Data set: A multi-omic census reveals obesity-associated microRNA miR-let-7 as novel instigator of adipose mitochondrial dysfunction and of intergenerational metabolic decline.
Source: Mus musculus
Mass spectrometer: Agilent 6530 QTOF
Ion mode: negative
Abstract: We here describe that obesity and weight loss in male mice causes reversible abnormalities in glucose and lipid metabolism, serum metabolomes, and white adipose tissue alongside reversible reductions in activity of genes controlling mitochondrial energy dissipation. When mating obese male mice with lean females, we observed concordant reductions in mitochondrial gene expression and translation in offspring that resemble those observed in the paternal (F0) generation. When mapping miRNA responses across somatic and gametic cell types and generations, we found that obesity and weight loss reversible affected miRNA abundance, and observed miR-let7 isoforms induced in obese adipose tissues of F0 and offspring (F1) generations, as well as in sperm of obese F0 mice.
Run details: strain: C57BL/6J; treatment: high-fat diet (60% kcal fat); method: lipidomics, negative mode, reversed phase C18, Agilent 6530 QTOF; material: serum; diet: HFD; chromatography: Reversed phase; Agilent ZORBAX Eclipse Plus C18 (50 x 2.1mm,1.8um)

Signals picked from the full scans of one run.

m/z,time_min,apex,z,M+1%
732.563,4.75,2.0e3,-,-
857.570,4.75,1.8e3,1,86
466.314,4.75,1.7e3,-,-
944.563,4.76,2.0e3,1,77
475.215,4.76,2.0e3,-,-
466.312,4.76,1.7e3,-,-
173.082,4.76,1.5e3,-,-
160.980,4.76,1.3e3,-,-
215.041,4.76,1.3e3,-,-
403.203,4.76,1.3e3,-,-
868.551,4.76,1.3e3,-,-
234.980,4.77,2.5e3,-,-
292.205,4.77,2.3e3,-,-
539.377,4.77,1.9e3,-,-
769.550,4.77,1.7e3,-,-
747.565,4.77,1.6e3,-,-
425.261,4.77,1.6e3,-,-
269.131,4.77,1.4e3,-,-
834.576,4.77,1.3e3,-,-
573.387,4.77,1.2e3,-,-
801.551,4.77,1.1e3,-,-
221.074,4.77,1.1e3,-,-
421.159,4.78,3.4e3,-,-
209.009,4.78,2.9e3,-,-
389.293,4.78,2.4e3,-,-
335.222,4.78,2.3e3,-,-
365.267,4.78,2.3e3,-,-
378.107,4.78,2.3e3,-,-
278.191,4.78,2.2e3,-,-
837.554,4.78,2.0e3,-,-
339.199,4.78,2.0e3,-,-
869.589,4.78,1.7e3,1,58
203.034,4.78,1.6e3,-,-
583.392,4.78,1.6e3,-,-
363.146,4.78,1.4e3,-,-
354.213,4.78,1.3e3,-,-
869.710,4.78,1.3e3,-,-
749.535,4.78,1.3e3,-,-
741.531,4.78,1.3e3,-,-
1478.869,4.78,1.2e3,1,85
490.286,4.78,1.2e3,-,-
707.505,4.78,1.2e3,-,-
860.594,4.78,1.2e3,-,-
386.134,4.78,1.1e3,-,-
782.565,4.78,1.1e3,-,-
161.050,4.78,2.7e3,-,-
176.060,4.78,2.7e3,-,-
551.035,4.78,2.6e3,-,-
746.577,4.78,2.5e3,-,-
210.044,4.78,2.2e3,-,-
169.018,4.78,2.2e3,-,-
212.097,4.78,2.0e3,-,-
283.109,4.78,1.9e3,-,-
446.375,4.78,1.7e3,-,-
321.214,4.78,1.6e3,-,-
221.007,4.78,1.6e3,-,-
449.005,4.78,1.6e3,-,-
493.375,4.78,1.5e3,-,-
173.046,4.78,1.5e3,-,-
329.025,4.78,1.5e3,-,-
740.536,4.78,1.4e3,-,-
800.546,4.78,1.2e3,-,-
249.158,4.78,1.2e3,-,-
129.055,4.78,1.2e3,-,-
221.079,4.78,1.1e3,-,-
579.412,4.78,1.1e3,-,-
373.014,4.79,3.3e3,-,-
174.006,4.79,3.2e3,-,-
539.002,4.79,3.2e3,-,-
101.023,4.79,3.0e3,-,-
151.003,4.79,3.0e3,-,-
387.223,4.79,2.9e3,-,-
118.973,4.79,2.9e3,-,-
381.234,4.79,2.8e3,-,-
128.038,4.79,2.7e3,-,-
483.142,4.79,2.7e3,-,-
186.043,4.79,2.6e3,-,-
401.236,4.79,2.4e3,-,-
197.966,4.79,2.4e3,-,-
339.203,4.79,2.1e3,-,-
158.942,4.79,2.1e3,-,-
156.032,4.79,1.9e3,-,-
415.309,4.79,1.9e3,-,-
789.596,4.79,1.8e3,-,-
101.937,4.79,1.8e3,-,-
913.710,4.79,1.8e3,-,-
220.086,4.79,1.8e3,-,-
417.038,4.79,1.7e3,-,-
198.076,4.79,1.7e3,-,-
481.172,4.79,1.7e3,-,-
844.558,4.79,1.6e3,-,-
464.141,4.79,1.6e3,-,-
361.239,4.79,1.5e3,-,-
391.185,4.79,1.5e3,-,-
545.415,4.79,1.4e3,-,-
993.585,4.79,1.4e3,1,70
180.977,4.79,1.4e3,-,-
765.558,4.79,1.3e3,-,-
349.242,4.79,1.3e3,-,-
100.044,4.79,1.3e3,-,-
